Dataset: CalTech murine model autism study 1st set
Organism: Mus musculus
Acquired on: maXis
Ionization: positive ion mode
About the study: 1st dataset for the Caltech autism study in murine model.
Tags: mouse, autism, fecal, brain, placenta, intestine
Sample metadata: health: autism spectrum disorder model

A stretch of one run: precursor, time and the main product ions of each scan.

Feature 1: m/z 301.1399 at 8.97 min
strong (>30%): 301.143
medium (5-30%): 91.051 103.050 123.023 125.963 129.067 136.929 157.884 176.933 184.067 186.067 190.945 198.878 202.936 215.028 217.871 224.109 240.910 243.892 253.909 258.281 262.119 271.127 276.896 279.057 281.159 283.210 297.067

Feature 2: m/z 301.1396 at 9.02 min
strong (>30%): 301.142
medium (5-30%): 98.974 118.924 154.944 156.887 159.021 225.109 257.125 260.805 260.921 261.032 270.961
weak (<5%): 132.980 136.921 136.930 160.050 174.945 189.922 196.945 207.046 214.985 228.972 250.975 257.048 283.271 285.970 295.057 297.047

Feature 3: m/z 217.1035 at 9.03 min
strong (>30%): 217.104
medium (5-30%): 118.963 133.931 140.998 146.994 151.931 153.925 154.971 173.084 174.952 176.947 182.103 192.973 193.972 207.037
weak (<5%): 134.963 141.018 193.923 198.905

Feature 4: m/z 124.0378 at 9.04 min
strong (>30%): 124.038
weak (<5%): 80.049 83.062 95.087 99.944 114.020 115.967 116.975

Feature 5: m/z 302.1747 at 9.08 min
strong (>30%): 240.099 282.165 291.171
medium (5-30%): 76.929 86.096 118.920 118.950 125.000 131.003 136.932 162.947 166.063 181.027 184.083 194.911 199.974 203.076 226.098 241.104 252.129 258.042 259.296 262.841 279.977 290.165 294.351 296.058 300.215

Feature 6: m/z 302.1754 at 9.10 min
strong (>30%): 113.063 124.999 191.013 240.103 281.909 282.162 285.854 291.171
medium (5-30%): 86.061 113.986 121.100 132.028 142.124 150.035 154.939 177.008 184.073 212.241 241.106 256.872 259.914 260.109 267.998 270.146 271.118 283.880 287.971 290.913

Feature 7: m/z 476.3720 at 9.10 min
strong (>30%): 476.371
medium (5-30%): 104.104 125.033 130.081 163.012 184.072 192.933 205.064 247.002 287.984 299.132 325.181 339.283 385.849 397.282 405.677 405.765 412.748 438.749
weak (<5%): 85.026 133.037 303.108 368.008 372.680 432.912 439.741 445.121 474.234

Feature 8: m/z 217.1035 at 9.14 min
strong (>30%): 217.104
medium (5-30%): 123.080 133.931 154.012 158.007 174.008 176.015 177.010 181.122 181.912 185.090 193.982 194.993 197.084
weak (<5%): 155.971 155.992 165.010 176.952 203.900

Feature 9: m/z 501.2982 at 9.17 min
strong (>30%): 461.264
medium (5-30%): 136.929 145.999 164.007 210.967 341.303 361.178 443.253 460.076 462.269 471.768 477.229 478.234 479.770 501.298
weak (<5%): 120.965 197.984 284.940 332.656 342.305 347.734 416.059 418.971 443.216 470.769 485.352 496.222 498.853

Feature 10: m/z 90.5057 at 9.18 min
strong (>30%): 87.004 88.003
medium (5-30%): 77.997 78.996 83.996

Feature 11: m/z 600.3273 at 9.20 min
strong (>30%): 104.105 341.303
medium (5-30%): 79.056 162.945 173.024 184.071 212.978 267.998 324.129 328.189 332.135 342.306 343.307 415.315 428.314 458.702 474.272 476.023 487.289 491.196 509.771 517.167 524.363 546.356 561.540 582.308 597.402 598.285

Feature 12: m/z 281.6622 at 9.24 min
strong (>30%): 104.106 112.987 136.933 162.943 180.954 184.072 192.957 210.966 240.104
medium (5-30%): 118.922 122.912 130.033 145.058 157.993 158.032 167.045 183.801 198.969 200.902 226.014 240.033 240.894 254.146 254.994

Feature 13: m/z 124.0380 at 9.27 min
strong (>30%): 124.039
weak (<5%): 80.047 84.960 90.946 96.039 104.944 106.024 109.944 113.965 114.964 116.967 121.930

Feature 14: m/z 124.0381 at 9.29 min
strong (>30%): 124.038
weak (<5%): 80.072 83.057 115.961

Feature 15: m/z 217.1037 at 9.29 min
strong (>30%): 217.101
medium (5-30%): 98.973 113.961 115.959 133.926 135.921 142.965 152.970 173.958 193.023 195.966 205.066 209.020
weak (<5%): 80.948 117.070 118.065 156.888 171.951 173.033 176.974 194.980

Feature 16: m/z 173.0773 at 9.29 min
strong (>30%): 173.077
medium (5-30%): 113.020 114.965 130.062 131.931 131.947 132.908 132.928 133.933 149.941 149.956 160.036 168.977

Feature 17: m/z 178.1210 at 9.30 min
strong (>30%): 178.121
medium (5-30%): 91.054 95.083 113.057 119.051 137.925 137.966 150.106 164.078
weak (<5%): 151.028

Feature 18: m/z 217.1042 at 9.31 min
strong (>30%): 217.105
medium (5-30%): 97.061 98.976 132.072 132.949 133.928 133.959 145.013 151.917 158.014 165.003 169.949 171.084 174.929 174.956 179.116 180.021 195.018 196.018
weak (<5%): 160.823

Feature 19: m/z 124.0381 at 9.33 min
strong (>30%): 124.039
weak (<5%): 78.033 80.047 99.947 116.973

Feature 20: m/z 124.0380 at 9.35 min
strong (>30%): 124.038
weak (<5%): 78.031 80.049 84.043 106.073 115.963 116.969

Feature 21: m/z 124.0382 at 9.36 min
strong (>30%): 124.039
weak (<5%): 90.947 111.993 113.962

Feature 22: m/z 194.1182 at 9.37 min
strong (>30%): 102.968 107.047 120.069 131.001 135.043 151.096 152.936 169.970 170.009

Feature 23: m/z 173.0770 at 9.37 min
strong (>30%): 173.079
medium (5-30%): 90.056 125.962 132.008 155.880 155.971
weak (<5%): 131.926 149.937 150.177 150.966 159.960

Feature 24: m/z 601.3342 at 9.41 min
strong (>30%): 184.072 341.304
medium (5-30%): 104.106 155.009 342.307 582.385 583.325 601.334
weak (<5%): 125.000 173.025 258.111 267.269 335.072 343.308 421.272 565.315 583.381 584.321

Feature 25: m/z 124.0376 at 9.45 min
strong (>30%): 124.038
weak (<5%): 79.036 80.047 84.958 92.042 99.950 106.025 110.059 113.962 115.938 115.965 116.965

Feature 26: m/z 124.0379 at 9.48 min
strong (>30%): 124.039
weak (<5%): 78.032 80.049 89.941 107.058 113.964 115.966

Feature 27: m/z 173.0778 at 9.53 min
strong (>30%): 173.077
medium (5-30%): 86.097 130.046 130.057 130.932 131.929 131.975 132.981 145.962 149.934 150.966 153.958 154.974 155.977 165.001 166.986
weak (<5%): 158.957

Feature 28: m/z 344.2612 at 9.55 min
strong (>30%): 344.263
medium (5-30%): 87.027 113.121 140.990 164.085 177.991 184.070 210.002 226.893 240.226 240.265 241.259 244.992 255.205 264.267 267.218 267.887 291.984 298.253 300.256 301.136 324.104 327.246 328.279 332.952 336.999 342.228 342.268

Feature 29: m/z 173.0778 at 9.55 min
strong (>30%): 173.077
medium (5-30%): 131.975 133.927 149.963 159.951 165.000 171.090

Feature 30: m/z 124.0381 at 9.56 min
strong (>30%): 124.038
weak (<5%): 80.048 101.947 103.050 113.957 115.942

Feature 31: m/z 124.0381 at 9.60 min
strong (>30%): 124.038
weak (<5%): 78.030 79.040 80.050 99.951 109.943 113.962 116.972 122.014

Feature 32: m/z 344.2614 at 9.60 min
strong (>30%): 344.259
medium (5-30%): 83.084 240.271 298.256 327.235
weak (<5%): 75.027 87.025 88.036 106.987 113.041 130.081 135.074 145.014 151.145 184.054 216.935 231.912 241.265 242.277 264.266 268.898 281.003 286.989 296.234 308.828 315.940 321.961 326.386

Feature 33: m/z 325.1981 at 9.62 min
strong (>30%): 105.029 137.964 149.134 149.982 159.083 194.917 197.082 202.893 209.891 219.915 221.069 230.982 239.146 261.886 268.906 276.066 279.040 286.314 288.970 291.170 301.876 306.060 312.659

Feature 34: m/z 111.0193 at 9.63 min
strong (>30%): 78.999 87.002 88.004 89.000 91.009 97.009 100.012
medium (5-30%): 77.988 83.997 98.006 99.012 101.008 101.948 106.013 107.015

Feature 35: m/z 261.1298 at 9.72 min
strong (>30%): 261.126
medium (5-30%): 98.976 113.097 135.118 162.968 172.099 177.056 182.983 183.994 188.922 193.121 200.855 207.015 224.005 235.866 238.121

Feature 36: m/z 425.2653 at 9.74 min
strong (>30%): 425.267
medium (5-30%): 422.760
weak (<5%): 85.027 126.030 136.931 145.020 149.083 184.070 198.948 203.146 221.125 296.138 301.979 309.669 348.966 349.162 364.025 365.192 367.189 371.189 385.178 386.838 397.339 398.237 398.760 423.261 423.701 423.753

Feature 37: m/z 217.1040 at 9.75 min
strong (>30%): 217.105
medium (5-30%): 79.043 131.001 135.119 156.892 163.986 166.983 167.983 174.957 186.001 188.086 197.119 198.994 210.976
weak (<5%): 95.081 132.873 135.922 164.972 192.971 193.014

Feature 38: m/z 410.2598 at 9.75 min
strong (>30%): 410.255
medium (5-30%): 91.054 92.056 125.098 170.010 172.099 184.073 195.078 209.074 209.114 210.194 217.001 221.089 221.183 246.980 259.238 263.110 263.220 272.815 280.129 307.222 335.228 348.186 361.208 367.193 368.197 371.765 391.250

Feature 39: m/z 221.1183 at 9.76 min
strong (>30%): 221.118
medium (5-30%): 91.051 119.086 131.002 149.013
weak (<5%): 81.071 83.087 100.992 113.994 121.109 127.042 131.087 133.990 135.129 140.970 142.073 146.067 160.960 160.973 167.021 173.135 175.094 175.147 179.095 198.950 200.972 212.087 212.113

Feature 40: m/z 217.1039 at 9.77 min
strong (>30%): 217.105
medium (5-30%): 131.001 141.006 174.962 197.121
weak (<5%): 93.897 95.083 123.116 127.965 133.930 147.939 149.014 151.933 157.974 164.982 182.989 185.023 193.893 204.036 215.094

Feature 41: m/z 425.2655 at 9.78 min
strong (>30%): 425.270
medium (5-30%): 80.948 85.029 123.084 129.066 133.066 133.081 136.059 172.038 174.056 184.069 221.116 223.037 295.268 313.254 344.196 345.361 362.274 366.245 369.294 374.252 382.236 388.112 390.765 391.240 391.433 404.773 423.272

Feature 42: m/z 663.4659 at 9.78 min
strong (>30%): 663.463
weak (<5%): 198.104 229.243 230.077 239.048 242.020 312.326 319.194 342.306 364.789 408.019 425.270 430.002 443.103 460.802 463.188 492.135 538.608 553.470 554.706 562.094 580.358 591.873 618.955 630.134 657.695 660.504 661.381

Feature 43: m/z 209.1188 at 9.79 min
strong (>30%): 131.001 209.119
medium (5-30%): 76.925 84.958 105.067 107.082 121.098 125.989 131.080 143.998 149.012 150.063 163.067 163.927 166.086 166.978 181.103 185.030 190.923 200.111

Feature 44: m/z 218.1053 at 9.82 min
strong (>30%): 81.068 92.055 93.069 102.945 105.070 109.097 116.964 140.985 148.114 152.984 157.002 159.111 166.973 172.979 173.023 174.982 176.090 185.041 190.074 192.991 193.013 195.119 200.122 200.998 208.047 209.023 211.001 211.125

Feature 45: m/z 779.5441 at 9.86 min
strong (>30%): 184.073 401.265
medium (5-30%): 402.267
weak (<5%): 398.250 403.263

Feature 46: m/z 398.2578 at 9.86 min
strong (>30%): 398.254
medium (5-30%): 119.083 123.109 131.078 133.099 149.103 153.017 162.102 163.013 169.009 179.136 185.142 221.116 237.102 255.141 263.235 283.953 287.062 288.242 338.207 343.188 358.161 375.253 376.661 379.279 380.262 380.323 396.242

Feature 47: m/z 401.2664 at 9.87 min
strong (>30%): 399.307 401.266
medium (5-30%): 341.180 374.254 399.214
weak (<5%): 342.158

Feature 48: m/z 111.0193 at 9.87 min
strong (>30%): 78.996 88.002 96.011 97.008 100.013
medium (5-30%): 78.001 79.998 89.010 91.010 98.011 102.955 106.018 109.021

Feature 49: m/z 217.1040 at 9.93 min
strong (>30%): 217.104
medium (5-30%): 94.064 133.931 135.929 137.130 143.932 159.069 174.951 177.002 198.150
weak (<5%): 134.963 151.938 167.007 173.067 176.957 195.044 195.977 207.053

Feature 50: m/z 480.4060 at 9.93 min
strong (>30%): 480.405
medium (5-30%): 85.028 101.070 122.020 124.995 140.115 163.146 172.076 184.896 191.019 236.979 239.139 264.077 283.259 298.907 339.234 341.306 348.289 351.187 365.205 381.320 397.224 405.224 409.766 417.667 432.887 438.212 465.374

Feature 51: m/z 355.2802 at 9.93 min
strong (>30%): 117.073 123.036 148.093 157.000 164.023 184.070 201.850 202.176 223.021 226.991 230.007 235.088 249.190 254.273 269.977 273.100 293.084 313.294 317.166 332.304 353.205 353.264
medium (5-30%): 115.961 186.999 298.191 312.266 313.209 314.334
